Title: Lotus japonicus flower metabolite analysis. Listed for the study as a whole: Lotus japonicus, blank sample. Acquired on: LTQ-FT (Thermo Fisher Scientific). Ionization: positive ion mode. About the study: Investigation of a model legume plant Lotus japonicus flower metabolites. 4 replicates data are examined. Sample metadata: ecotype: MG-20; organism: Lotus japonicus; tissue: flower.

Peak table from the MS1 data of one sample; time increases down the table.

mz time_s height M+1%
594.314 2651 3.2e4 -
681.319 2651 1.7e4 -
240.181 2652 2.5e4 -
787.363 2653 1.8e4 -
1027.481 2653 6.0e3 -
804.390 2654 4.4e4 -
1241.495 2654 1.6e4 62
1258.516 2654 1.2e4 -
805.393 2655 1.5e4 -
436.343 2655 1.0e4 -
250.209 2656 2.4e4 -
345.234 2657 1.4e4 -
1227.478 2657 3.9e4 64
1244.505 2658 2.8e4 59
1075.350 2658 1.3e4 59
570.387 2658 1.4e4 -
1229.482 2658 1.1e4 -
1099.392 2658 8.6e3 -
507.318 2659 6.2e4 38
547.311 2659 5.1e4 24
525.329 2659 1.3e4 -
1042.397 2659 1.1e4 -
1230.490 2660 1.7e4 -
1098.388 2660 1.2e4 -
626.304 2660 1.2e4 -
984.413 2660 1.0e4 -
224.186 2661 3.1e4 -
1423.654 2661 1.3e4 85
354.192 2662 4.9e4 -
1213.463 2662 1.5e4 -
371.218 2663 2.7e4 -
634.311 2663 9.9e3 -
256.176 2663 5.3e4 -
1135.561 2664 4.5e4 52
1043.402 2664 7.1e3 -
774.381 2664 6.8e3 -
239.151 2665 2.3e4 -
1121.580 2667 4.7e4 62
503.298 2667 5.9e3 -
271.188 2668 5.1e4 -
572.251 2668 9.4e3 -
280.248 2668 5.4e3 -
1026.475 2669 1.5e4 -
1133.355 2672 1.1e4 -
322.295 2672 9.2e3 -
328.225 2672 4.7e4 -
1128.399 2672 5.3e4 68
1093.362 2672 1.2e4 57
592.298 2672 1.2e4 -
256.176 2673 5.4e4 -
239.148 2674 2.0e4 -
451.255 2674 1.0e4 -
522.256 2675 7.7e3 -
617.150 2675 8.4e3 -
596.171 2677 1.5e4 -
474.234 2678 1.2e4 -
507.318 2679 9.1e3 -
239.149 2681 1.5e4 -
542.354 2681 1.3e4 -
644.351 2681 5.3e4 29
936.353 2681 1.5e4 -
520.277 2681 6.9e3 -
645.333 2681 4.4e3 -
498.191 2682 9.4e3 -
577.157 2682 4.2e4 32
627.325 2682 2.4e4 -
388.255 2682 1.1e4 -
595.168 2682 5.1e4 -
730.352 2683 1.9e4 -
628.328 2683 7.9e3 -
713.327 2683 6.4e3 -
594.314 2684 2.8e4 40
579.136 2685 1.0e4 -
280.248 2686 6.9e3 -
601.365 2686 6.2e3 -
532.240 2686 8.3e3 -
617.150 2686 5.2e3 -
285.210 2688 1.2e4 -
945.343 2688 1.8e4 -
652.284 2689 1.0e4 -
795.347 2689 1.5e4 -
980.381 2689 6.1e4 48
294.259 2689 2.2e4 -
329.238 2690 1.2e4 -
946.346 2690 1.1e4 -
985.340 2692 1.3e4 -
252.213 2692 5.0e3 -
388.254 2692 1.5e4 -
692.355 2693 9.9e3 -
542.240 2693 8.1e3 -
280.248 2693 5.7e3 -
506.297 2694 9.8e3 -
239.149 2695 7.5e3 -
1254.659 2696 2.9e4 73
547.311 2697 2.1e4 -
601.364 2697 1.2e4 -
583.334 2699 1.4e4 -
600.361 2700 4.7e4 -
542.355 2700 3.8e4 29
525.329 2700 9.3e3 -
